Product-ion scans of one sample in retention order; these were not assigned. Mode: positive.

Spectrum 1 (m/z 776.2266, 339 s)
idx	Mass	relative abundance
1	73.0489	344
2	146.9771	326
3	184.0726	2690
4	207.0290	749
5	223.0610	810
6	267.0000	1226
7	281.0501	1890
8	297.0838	843
9	341.0204	1896
10	355.0702	5066
11	359.0383	382
12	371.1008	5275
13	415.0346	445
14	429.0904	2548
15	445.1198	2454
16	503.1083	2158
17	519.1356	535
18	571.4669	482
19	593.1513	654
20	593.4532	6436
21	717.4391	6564
22	730.5479	454
23	741.1740	320
24	741.1975	411
25	752.5091	368
26	754.5426	691
27	776.2233	10000

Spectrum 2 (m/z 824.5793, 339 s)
idx	Mass	relative abundance
1	184.0731	1639
2	528.4791	98
3	641.5612	180
4	683.5110	334
5	765.5641	118
6	766.5277	1741
7	766.5540	919
8	788.5453	80
9	824.5726	10000

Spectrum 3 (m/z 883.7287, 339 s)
idx	Mass	relative abundance
1	184.0741	1836
2	437.3561	1724
3	469.3323	1765
4	469.3635	4956
5	623.4944	370
6	689.5596	10000
7	731.5530	178
8	825.5992	520

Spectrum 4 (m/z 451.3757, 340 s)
idx	Mass	relative abundance
1	59.0629	1417
2	71.0892	1080
3	85.1013	1032
4	135.0846	573
5	149.0590	721
6	151.0751	1980
7	163.0741	1069
8	165.0888	3816
9	177.0903	2556
10	179.1041	1620
11	181.0895	597
12	191.1112	1196
13	193.1275	958
14	195.0968	550
15	205.1289	1552
16	219.1339	948
17	223.1625	589
18	233.1627	1053
19	237.1489	759
20	249.1902	622
21	251.1644	937
22	257.1873	1737
23	261.1895	955
24	265.1765	1764
25	275.2003	817
26	279.1863	952
27	293.2094	1603
28	321.2407	1639
29	335.2480	1044
30	355.2961	1114
31	373.3018	2338
32	391.3235	3508
33	392.3718	585
34	409.3239	2505
35	409.3418	4456
36	451.3779	10000

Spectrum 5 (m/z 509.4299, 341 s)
idx	Mass	relative abundance
1	59.0637	4639
2	71.0883	244
3	95.0882	71
4	134.0703	84
5	151.0818	267
6	165.0876	202
7	177.0955	450
8	179.1048	646
9	195.0397	405
10	251.1655	115
11	262.2520	117
12	263.2538	705
13	315.2841	1201
14	315.3442	257
15	371.2575	140
16	373.2985	699
17	409.3350	733
18	436.2270	605
19	448.9936	256
20	451.3759	2874
21	453.1099	617
22	474.3667	1052
23	491.4675	1605
24	492.3849	482
25	509.4280	10000

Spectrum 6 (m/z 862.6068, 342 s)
idx	Mass	relative abundance
1	184.0727	1048
2	777.5165	282
3	804.5496	10000
4	862.6009	1722

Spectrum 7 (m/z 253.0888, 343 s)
idx	Mass	relative abundance
1	59.0630	4485
2	88.9384	255
3	114.9517	197
4	116.9682	6367
5	134.9781	552
6	152.9912	196
7	195.0363	10000
8	253.0908	1215

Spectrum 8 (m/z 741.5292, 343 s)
idx	Mass	relative abundance
1	86.0959	388
2	146.9815	368
3	184.0731	3060
4	185.0820	543
5	195.0389	478
6	543.4755	266
7	547.4755	534
8	552.5040	268
9	552.5281	268
10	558.4789	6885
11	561.4966	360
12	569.4420	877
13	569.4626	1497
14	682.4751	9963
15	693.4430	2636
16	723.5866	409
17	724.4761	307
18	724.4988	307
19	724.5604	409
20	730.5338	10000
21	730.5720	822
22	731.5271	822

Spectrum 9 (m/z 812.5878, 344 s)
idx	Mass	relative abundance
1	184.0736	1532
2	627.5349	690
3	752.5097	270
4	754.5347	10000
5	794.5809	103
6	812.5892	5356

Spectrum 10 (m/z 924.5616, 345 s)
idx	Mass	relative abundance
1	184.0734	1022
2	730.5360	10000
3	752.5225	119
4	924.5620	2722

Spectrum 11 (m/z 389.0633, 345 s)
idx	Mass	relative abundance
1	114.9513	102
2	116.9682	2988
3	134.9779	514
4	152.9896	250
5	195.0371	10000
6	329.0051	201
7	371.0581	1925
8	389.0670	516

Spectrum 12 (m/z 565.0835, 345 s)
idx	Mass	relative abundance
1	59.0632	186
2	116.9710	222
3	195.0364	2437
4	252.9524	213
5	268.9519	233
6	286.9613	115
7	310.9985	380
8	329.0082	1138
9	353.0498	288
10	371.0540	10000
11	429.3729	150
12	489.3827	235
13	489.4038	140
14	565.0799	1161

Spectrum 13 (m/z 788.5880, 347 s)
idx	Mass	relative abundance
1	184.0728	1650
2	594.4890	101
3	730.5370	10000
4	788.5908	3076

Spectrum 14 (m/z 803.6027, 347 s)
idx	Mass	relative abundance
1	184.0729	4734
2	219.1748	1988
3	220.1768	1449
4	253.0899	1202
5	598.4968	1396
6	609.3857	447
7	619.4702	2025
8	620.4749	8903
9	743.4581	1415
10	744.4608	10000
11	786.5294	456
12	800.9736	525

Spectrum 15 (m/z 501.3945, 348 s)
idx	Mass	relative abundance
1	95.0884	111
2	107.0177	235
3	117.0379	2482
4	135.0488	132
5	199.1061	160
6	199.1212	192
7	217.1250	301
8	267.2689	148
9	307.2394	159
10	341.3053	4265
11	396.9900	135
12	409.3519	1006
13	427.3727	422
14	443.0009	191
15	483.3827	10000

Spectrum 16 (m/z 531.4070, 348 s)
idx	Mass	relative abundance
1	59.0619	1248
2	105.0002	416
3	195.0369	1021
4	237.0765	875
5	295.1426	1255
6	337.1424	1118
7	345.2050	528
8	411.0275	329
9	471.3610	969
10	531.3998	10000

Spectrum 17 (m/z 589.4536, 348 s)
idx	Mass	relative abundance
1	59.0636	1122
2	195.0368	260
3	201.0458	734
4	395.0737	1293
5	427.0020	214
6	427.0191	257
7	429.3774	343
8	447.3888	88
9	526.4301	380
10	526.4651	285
11	554.4186	731
12	572.4153	297
13	572.4344	1288
14	589.4575	10000

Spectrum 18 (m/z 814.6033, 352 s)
idx	Mass	relative abundance
1	184.0735	1483
2	756.5517	10000
3	814.6026	1655

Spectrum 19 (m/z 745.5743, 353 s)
idx	Mass	relative abundance
1	184.0732	2139
2	185.0820	353
3	482.3176	92
4	651.4963	72
5	709.5743	149
6	710.5823	75
7	745.5649	10000

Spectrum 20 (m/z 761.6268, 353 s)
idx	Mass	relative abundance
1	184.0737	3137
2	685.5601	135
3	703.5728	10000
4	761.6251	1278

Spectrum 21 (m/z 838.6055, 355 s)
idx	Mass	relative abundance
1	184.0737	1229
2	780.5496	10000
3	838.6034	1322

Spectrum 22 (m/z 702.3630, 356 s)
idx	Mass	relative abundance
1	184.0741	10000
2	185.0750	361
3	185.0895	247
4	281.0432	304
5	355.0591	513
6	355.0747	1708
7	371.1168	524
8	684.5480	712

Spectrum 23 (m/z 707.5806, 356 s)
idx	Mass	relative abundance
1	125.0005	67
2	184.0732	2113
3	185.0763	920
4	186.0777	1106
5	187.0824	340
6	188.0819	86
7	689.5743	93
8	707.5824	10000

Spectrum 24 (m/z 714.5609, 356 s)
idx	Mass	relative abundance
1	86.0956	133
2	146.9815	144
3	184.0735	4705
4	502.4952	174
5	520.5157	322
6	542.4877	2610
7	573.4828	1472
8	666.4844	5234
9	667.4805	176
10	685.5547	382
11	703.5735	10000
12	704.5781	483

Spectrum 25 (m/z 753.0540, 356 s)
idx	Mass	relative abundance
1	125.0008	115
2	146.9767	199
3	184.0728	4968
4	502.4873	184
5	524.3168	235
6	542.4938	2396
7	543.4844	143
8	597.4859	150
9	619.4695	1533
10	666.4813	3857
11	667.4896	159
12	703.5759	7700
13	704.5623	629
14	704.5931	163
15	719.4594	110
16	723.0591	771
17	725.5550	10000
18	726.5312	331
19	727.5797	111
20	743.4122	168
21	743.4617	1815
22	753.0645	875

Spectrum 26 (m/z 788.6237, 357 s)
idx	Mass	relative abundance
1	125.0004	77
2	184.0731	2379
3	603.5360	234
4	647.5012	274
5	730.5358	1194
6	770.6177	136
7	780.5520	190
8	786.1106	62
9	788.6229	10000

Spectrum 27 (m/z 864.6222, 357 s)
idx	Mass	relative abundance
1	184.0737	1078
2	522.5164	153
3	806.5678	10000
4	846.6178	306
5	864.6197	1688

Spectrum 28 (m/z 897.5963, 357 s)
idx	Mass	relative abundance
1	184.0732	2102
2	685.5620	110
3	703.5735	10000
4	897.6006	1816

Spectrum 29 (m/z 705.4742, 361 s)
idx	Mass	relative abundance
1	86.0979	140
2	125.0005	273
3	184.0740	10000
4	185.0769	3727
5	186.0783	1569
6	687.5689	461
7	703.3111	227

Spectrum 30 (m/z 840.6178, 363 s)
idx	Mass	relative abundance
1	184.0741	1185
2	782.5648	10000
3	840.6185	1411

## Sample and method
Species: Homo sapiens
Clinical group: healthy control
Material: fasted plasma
Method: positive mode QTOF
Dataset: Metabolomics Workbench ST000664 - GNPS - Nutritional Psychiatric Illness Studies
